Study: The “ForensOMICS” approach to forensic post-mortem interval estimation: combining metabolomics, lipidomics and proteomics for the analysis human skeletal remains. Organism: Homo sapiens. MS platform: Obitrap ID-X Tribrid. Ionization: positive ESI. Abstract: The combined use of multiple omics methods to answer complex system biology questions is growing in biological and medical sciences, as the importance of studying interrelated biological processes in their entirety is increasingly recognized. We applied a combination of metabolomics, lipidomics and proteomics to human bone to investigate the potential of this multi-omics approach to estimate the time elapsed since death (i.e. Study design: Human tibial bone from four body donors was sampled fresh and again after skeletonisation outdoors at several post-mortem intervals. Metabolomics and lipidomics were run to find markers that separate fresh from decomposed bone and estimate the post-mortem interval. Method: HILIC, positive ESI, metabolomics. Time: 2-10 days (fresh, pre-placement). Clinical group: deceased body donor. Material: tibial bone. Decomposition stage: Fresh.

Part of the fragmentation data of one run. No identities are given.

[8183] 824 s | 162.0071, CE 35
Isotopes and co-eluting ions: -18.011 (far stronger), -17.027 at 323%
52.536;0.606
53.452;0.610
56.848;0.555
57.198;0.581
62.394;0.518
71.451;0.536
87.723;0.561
101.658;0.643
103.911;0.552
127.836;0.512
138.992;1.000

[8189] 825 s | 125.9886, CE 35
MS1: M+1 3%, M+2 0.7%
53.038;0.031
56.049;0.020
56.965;0.534
71.012;0.025
81.033;0.021
84.959;1.000
102.970;0.205
120.980;0.048
125.986;0.041

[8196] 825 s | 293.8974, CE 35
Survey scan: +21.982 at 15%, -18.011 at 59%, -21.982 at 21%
67.089;0.864
87.078;0.882
110.848;0.866
116.867;0.825
134.987;0.827
157.049;1.000
188.107;0.831
278.943;0.882
288.790;0.890
292.283;0.896

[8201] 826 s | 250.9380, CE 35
56.968;0.094
59.049;1.000
60.027;0.104
98.984;0.425
111.859;0.105
131.042;0.101
171.155;0.102
176.063;0.102
206.212;0.103

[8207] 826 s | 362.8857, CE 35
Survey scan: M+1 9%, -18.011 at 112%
70.050;0.171
76.655;0.178
94.319;0.202
115.927;0.198
165.623;0.170
173.462;1.000
285.021;0.202

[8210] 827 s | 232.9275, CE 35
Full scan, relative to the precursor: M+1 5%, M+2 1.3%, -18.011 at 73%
59.701;0.226
63.788;0.225
64.815;0.220
73.157;0.219
81.927;0.217
85.785;0.221
107.976;0.242
134.266;0.204
141.549;0.245
142.040;0.225
161.320;0.255
173.459;1.000

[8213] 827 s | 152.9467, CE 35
53.009;0.374
77.065;0.352
88.990;0.518
102.022;0.606
107.000;1.000
107.055;0.455
118.138;0.366
130.016;0.633

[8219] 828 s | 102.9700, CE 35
56.965;0.275
84.960;0.154
86.060;1.000
96.050;0.134

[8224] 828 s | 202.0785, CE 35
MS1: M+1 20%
52.998;0.032
53.049;0.035
102.091;0.034
122.933;0.034
132.969;0.033
202.077;1.000

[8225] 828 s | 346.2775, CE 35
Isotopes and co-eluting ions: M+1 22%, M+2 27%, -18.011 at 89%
71.977;0.096
75.026;0.348
86.014;0.094
93.036;0.951
114.053;0.108
117.072;0.445
163.828;0.103
197.802;0.094
232.928;0.105
242.229;0.144
261.893;0.100
270.317;0.108
286.203;0.092
286.221;0.128
304.229;1.000

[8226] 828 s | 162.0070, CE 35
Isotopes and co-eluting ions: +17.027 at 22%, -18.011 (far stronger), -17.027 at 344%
51.270;0.517
62.929;0.552
72.274;0.507
72.329;0.495
114.230;0.474
137.713;0.472
147.342;0.624
147.351;0.817
147.361;1.000
147.370;0.912
147.378;0.640
147.388;0.472

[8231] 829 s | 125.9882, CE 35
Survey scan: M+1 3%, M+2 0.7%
53.038;0.024
56.049;0.021
56.965;0.627
71.012;0.027
81.033;0.024
84.959;1.000
102.970;0.185
120.980;0.052
125.986;0.034

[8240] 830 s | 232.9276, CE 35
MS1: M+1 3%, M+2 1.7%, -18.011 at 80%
59.073;0.860
67.097;0.859
122.975;0.830
199.058;1.000

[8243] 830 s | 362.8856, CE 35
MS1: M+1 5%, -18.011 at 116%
67.998;0.852
86.053;0.840
87.110;0.884
90.054;0.817
92.088;0.871
132.827;1.000
245.168;0.842
268.181;0.925

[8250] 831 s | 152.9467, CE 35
84.995;0.233
102.021;0.676
107.000;1.000
108.044;0.279
125.931;0.229
130.016;0.460
151.145;0.246

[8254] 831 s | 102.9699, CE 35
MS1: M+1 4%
56.964;0.214
57.055;0.145
63.962;0.129
86.060;1.000

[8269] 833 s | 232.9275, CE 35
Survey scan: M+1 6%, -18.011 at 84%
56.064;0.355
65.869;0.321
71.117;0.300
73.094;0.341
81.685;0.346
92.814;0.349
113.720;0.344
166.443;0.306
173.462;1.000
188.142;0.438
195.392;0.407

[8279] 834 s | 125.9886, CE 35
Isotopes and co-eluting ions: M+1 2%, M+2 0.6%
53.038;0.036
56.049;0.023
56.964;0.477
71.012;0.027
81.033;0.027
84.959;1.000
102.970;0.240
120.980;0.066
125.986;0.035

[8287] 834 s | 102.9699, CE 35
56.965;0.206
67.809;0.118
68.421;0.133
78.116;0.137
86.060;1.000
95.616;0.122
96.133;0.126

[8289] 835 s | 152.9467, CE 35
85.003;0.293
102.021;0.629
107.000;1.000
108.044;0.433
130.016;0.572

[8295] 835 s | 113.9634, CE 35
53.055;0.984
62.068;0.906
79.054;0.883
79.976;0.815
99.010;1.000

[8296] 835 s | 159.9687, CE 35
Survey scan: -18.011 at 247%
72.081;0.615
76.982;0.458
92.052;1.000
93.036;0.836
136.042;0.675

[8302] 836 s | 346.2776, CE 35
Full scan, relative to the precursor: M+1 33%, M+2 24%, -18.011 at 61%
75.026;0.405
93.036;1.000
117.072;0.357
118.956;0.082
216.823;0.079
304.230;0.757

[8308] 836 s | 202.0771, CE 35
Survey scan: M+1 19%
85.989;0.030
102.091;0.044
202.077;1.000

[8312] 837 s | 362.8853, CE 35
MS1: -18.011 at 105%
61.053;0.164
66.407;0.164
72.177;0.184
102.406;0.168
112.858;0.171
117.218;0.166
173.457;1.000
350.712;0.175

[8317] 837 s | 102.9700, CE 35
52.412;0.100
56.792;0.103
66.170;0.096
80.807;0.135
82.141;0.123
86.060;1.000
88.452;0.116

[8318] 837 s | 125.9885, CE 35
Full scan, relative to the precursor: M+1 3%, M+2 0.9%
53.038;0.046
56.049;0.032
56.964;0.601
71.012;0.047
80.049;0.027
81.033;0.038
84.959;1.000
102.970;0.285
108.044;0.021
120.980;0.107
125.986;0.033

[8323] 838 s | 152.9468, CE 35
56.069;0.473
69.890;0.509
85.950;0.401
88.990;0.595
89.968;0.456
102.021;1.000
105.124;0.602
107.000;0.824
110.865;0.587
116.155;0.530
129.918;0.517
130.016;0.711

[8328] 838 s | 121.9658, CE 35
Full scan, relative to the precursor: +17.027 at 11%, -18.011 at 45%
80.049;0.444
93.057;1.000
94.065;0.550

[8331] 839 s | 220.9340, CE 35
59.377;0.354
60.320;0.443
66.575;0.397
67.445;0.363
69.277;0.347
75.693;0.407
90.976;1.000
94.205;0.361
140.916;0.317
147.319;0.342
147.327;0.598
147.335;0.341
147.346;0.548
147.355;0.630
147.364;0.783
147.374;0.554
147.382;0.405
160.104;0.374
173.459;0.856

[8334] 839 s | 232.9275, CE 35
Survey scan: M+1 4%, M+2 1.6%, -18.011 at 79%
54.579;0.231
56.470;0.217
61.875;0.220
68.290;0.196
70.171;0.227
84.385;0.210
91.694;0.213
95.323;0.208
98.859;0.234
108.315;0.204
114.536;0.213
127.168;0.202
173.459;1.000

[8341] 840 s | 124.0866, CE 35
93.899;0.138
124.086;1.000

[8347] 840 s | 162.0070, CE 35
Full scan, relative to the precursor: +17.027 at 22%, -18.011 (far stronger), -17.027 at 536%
53.643;0.766
79.169;0.803
115.785;0.843
138.992;1.000

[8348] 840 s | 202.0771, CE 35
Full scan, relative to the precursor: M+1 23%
54.943;0.031
55.003;0.029
56.975;0.031
102.091;0.033
136.091;0.034
177.015;0.037
202.077;1.000

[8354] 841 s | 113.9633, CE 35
69.070;1.000
91.038;0.911
99.126;0.923
99.864;0.895

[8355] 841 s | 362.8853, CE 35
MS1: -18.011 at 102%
63.907;0.691
63.984;1.000
69.040;0.748
105.004;0.752
113.908;0.803
125.036;0.851
168.100;0.874
223.228;0.732
235.023;0.751

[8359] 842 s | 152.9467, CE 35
52.028;0.353
56.063;0.440
88.990;0.400
100.920;0.427
102.022;0.584
107.000;1.000
111.884;0.381
124.901;0.369
126.054;0.379
130.017;0.516

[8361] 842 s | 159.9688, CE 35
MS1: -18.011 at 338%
92.052;0.901
93.036;1.000
110.915;0.305
123.874;0.313
136.042;0.401

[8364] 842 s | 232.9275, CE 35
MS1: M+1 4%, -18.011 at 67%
53.600;0.324
54.375;0.372
72.533;0.316
78.451;0.334
87.513;0.356
88.470;0.383
99.093;0.364
121.557;0.341
135.744;0.370
143.642;0.327
173.456;1.000
173.465;0.774

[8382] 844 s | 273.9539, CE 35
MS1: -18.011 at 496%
79.938;0.802
131.128;0.825
175.168;1.000

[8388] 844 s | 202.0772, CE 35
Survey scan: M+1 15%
53.032;0.031
66.035;0.036
102.091;0.040
202.077;1.000

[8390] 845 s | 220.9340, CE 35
56.324;0.254
57.428;0.248
58.736;0.233
64.741;0.275
67.397;0.271
74.487;0.277
88.820;0.286
90.008;0.253
90.727;0.294
90.976;1.000
109.386;0.319
120.130;0.262
147.344;0.364
147.353;0.550
147.362;0.466
147.381;0.420
153.638;0.262
173.461;0.780
177.419;0.298

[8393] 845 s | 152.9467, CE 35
54.953;0.419
76.911;0.423
88.990;0.515
98.954;0.466
102.021;0.608
107.000;1.000
130.016;0.655

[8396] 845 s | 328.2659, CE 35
75.026;0.520
89.059;0.195
93.036;0.819
98.984;1.000
112.088;0.149
117.073;0.472
135.961;0.175
202.763;0.164
242.749;0.234
304.230;0.220

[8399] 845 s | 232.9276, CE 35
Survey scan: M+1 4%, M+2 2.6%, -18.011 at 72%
56.504;0.346
60.388;0.366
67.274;0.328
86.815;0.409
101.438;0.368
111.913;0.340
137.715;0.353
173.457;1.000
173.465;0.806

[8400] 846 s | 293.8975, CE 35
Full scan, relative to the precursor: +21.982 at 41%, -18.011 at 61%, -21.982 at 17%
77.022;0.793
99.930;0.804
154.994;1.000
162.057;0.892
182.138;0.821
208.035;0.830

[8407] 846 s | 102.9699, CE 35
56.965;0.187
69.979;0.128
75.993;0.131
86.060;1.000

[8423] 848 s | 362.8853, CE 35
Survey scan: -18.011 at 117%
64.172;0.225
74.535;0.281
78.302;0.220
94.761;0.234
111.709;0.247
131.213;0.235
173.458;1.000
298.599;0.264

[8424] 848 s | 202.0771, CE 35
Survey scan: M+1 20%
57.059;0.039
70.049;0.038
102.091;0.037
121.104;0.044
180.167;0.046
196.110;0.039
202.077;1.000

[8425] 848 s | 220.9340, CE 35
53.215;0.338
63.116;0.367
72.197;0.352
74.190;0.380
90.976;1.000
91.478;0.379
126.568;0.346
127.669;0.366
147.343;0.753
147.352;0.859
147.360;0.770
147.370;0.703
149.670;0.437
173.457;0.450

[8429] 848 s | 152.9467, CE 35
67.060;0.335
87.921;0.339
88.990;0.289
102.021;0.754
107.000;1.000
108.044;0.365
130.016;0.430
131.000;0.271
140.070;0.280
151.046;0.270

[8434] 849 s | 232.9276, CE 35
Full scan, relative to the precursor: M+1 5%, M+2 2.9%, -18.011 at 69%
56.291;0.181
57.672;0.205
64.656;0.158
65.497;0.184
100.851;0.177
142.055;0.180
171.245;0.176
173.460;1.000
217.749;0.213

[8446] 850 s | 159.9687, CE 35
55.455;0.491
75.026;0.811
80.148;0.469
81.720;0.482
82.708;0.450
86.151;0.555
93.036;1.000
117.452;0.493
130.048;0.503

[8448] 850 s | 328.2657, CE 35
75.026;0.545
89.059;0.601
93.036;1.000
95.125;0.171
98.984;0.921
100.018;0.165
102.103;0.164
117.072;0.481
154.023;0.164
185.028;0.191
212.988;0.165
265.132;0.213
283.174;0.247
304.230;0.279
314.858;0.177

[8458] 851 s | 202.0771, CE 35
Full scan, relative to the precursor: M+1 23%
60.904;0.028
65.887;0.032
106.123;0.031
161.145;0.032
202.077;1.000

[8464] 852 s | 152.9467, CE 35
54.033;0.408
54.069;0.335
57.027;0.350
63.932;0.358
72.075;0.430
102.022;0.929
107.000;1.000
121.109;0.396
130.016;0.757

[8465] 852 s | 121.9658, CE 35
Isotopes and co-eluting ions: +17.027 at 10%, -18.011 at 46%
59.018;0.432
72.978;0.368
93.057;0.534
94.065;1.000
103.876;0.366

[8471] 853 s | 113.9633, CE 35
63.961;1.000
96.085;0.833
106.886;0.905

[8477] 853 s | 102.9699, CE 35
51.295;0.193
53.161;0.185
53.713;0.202
56.222;0.158
56.964;0.236
59.665;0.188
86.060;1.000
87.126;0.179
94.875;0.167

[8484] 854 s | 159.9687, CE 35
66.903;0.276
75.026;0.472
76.912;0.296
89.870;0.289
92.052;0.795
93.036;1.000
136.042;0.502
148.165;0.337
